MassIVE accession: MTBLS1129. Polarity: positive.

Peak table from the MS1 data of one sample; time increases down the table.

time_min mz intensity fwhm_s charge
4.72 247.176 5.9e3 2 -
4.72 223.063 3.5e3 3 -
4.73 90.526 5.0e3 143 -
4.73 273.955 3.6e3 8 -
4.74 760.584 9.2e3 24 -
4.75 292.153 1.8e4 3 -
4.75 156.041 9.8e3 288 2
4.75 126.991 5.1e3 29 -
4.75 282.903 4.1e3 2 -
4.75 603.533 4.0e3 29 -
4.75 255.013 3.9e3 11 -
4.76 165.046 7.4e3 246 2
4.76 761.593 3.6e3 3 -
4.78 359.289 4.8e3 2 -
4.78 218.154 4.5e3 3 -
4.78 257.975 3.8e3 5 -
4.78 279.092 8.6e3 2 -
4.78 206.190 3.8e3 3 -
4.80 123.040 1.4e4 262 -
4.80 176.557 3.7e3 2 -
4.82 279.096 8.3e3 2 -
4.82 255.010 3.7e3 44 -
4.83 603.540 3.5e3 3 -
4.83 255.945 1.5e4 22 -
4.83 353.156 1.2e4 3 1
4.84 272.936 9.2e3 26 -
4.84 219.899 3.8e3 26 -
4.86 309.131 3.0e4 2 1
4.86 475.241 7.8e3 2 -
4.86 365.277 6.1e3 2 -
4.86 240.232 4.0e3 3 -
4.87 90.526 5.0e3 8 -
4.87 761.584 4.1e3 38 1
4.87 603.531 3.6e3 3 -
4.87 279.092 8.4e3 9 -
4.87 126.990 5.4e3 88 -
4.87 255.153 4.2e3 2 -
4.89 350.141 4.2e3 3 -
4.89 256.263 3.7e3 3 -
4.91 301.285 5.9e3 2 -
4.93 237.002 4.7e3 5 -
4.93 318.301 3.7e3 2 -
4.94 229.139 3.7e3 14 -
4.95 273.955 3.7e3 11 -
4.95 282.903 4.3e3 2 -
4.96 344.218 5.7e3 3 1
4.96 603.537 3.8e3 7 -
4.97 597.363 6.7e3 2 1
4.98 288.291 1.6e4 3 1
4.98 358.229 4.5e3 2 -
4.98 595.348 1.2e4 3 1
4.98 385.305 5.9e3 3 -
4.98 317.152 3.8e3 3 2
4.98 180.102 3.6e3 3 -
4.99 245.080 5.1e3 2 -
5.00 208.943 6.5e3 165 -
5.01 316.055 1.5e4 2 -
5.01 188.920 1.5e4 1 -
5.01 318.877 1.2e4 2 -
5.01 231.907 9.0e3 48 -
5.01 280.095 6.0e3 2 -
5.01 216.951 3.5e3 106 -
5.02 167.013 2.3e4 107 -
5.02 272.933 9.2e3 3 -
5.02 255.945 1.7e4 43 -
5.02 158.961 1.1e4 167 -
5.02 73.532 4.8e3 127 -
5.03 272.257 1.4e4 2 -
5.03 254.246 1.0e4 3 -
5.04 82.014 6.6e3 262 -
5.04 260.238 3.6e3 3 -
5.06 272.936 8.6e3 2 -
5.07 257.975 3.8e3 4 -
5.08 215.093 5.3e3 108 -
5.09 443.232 3.6e3 3 -
5.10 244.264 6.6e3 3 -
5.11 535.205 1.8e4 2 1
5.11 282.903 4.2e3 12 -
5.11 318.106 1.4e4 3 1
5.13 218.151 5.7e3 26 -
5.14 254.249 2.0e4 3 1
5.14 231.907 6.6e3 5 -
5.15 272.936 8.6e3 3 -
5.16 214.252 2.0e4 3 -
5.16 348.989 6.9e3 4 -
5.16 177.954 4.8e3 41 -
5.16 350.987 6.9e3 4 -
5.16 329.003 3.8e3 4 -
5.16 327.007 3.5e3 4 -
5.19 327.178 6.1e3 3 -
5.19 419.239 5.5e3 3 -
5.19 255.010 3.5e3 17 -
5.20 256.299 7.2e3 3 -
5.20 289.104 4.4e3 4 -
5.20 147.035 4.2e3 175 -
5.20 605.545 5.8e3 5 -
5.21 288.287 8.7e3 2 -
5.21 257.979 3.5e3 6 -
5.21 257.975 3.9e3 3 -
5.22 231.910 6.1e3 2 -
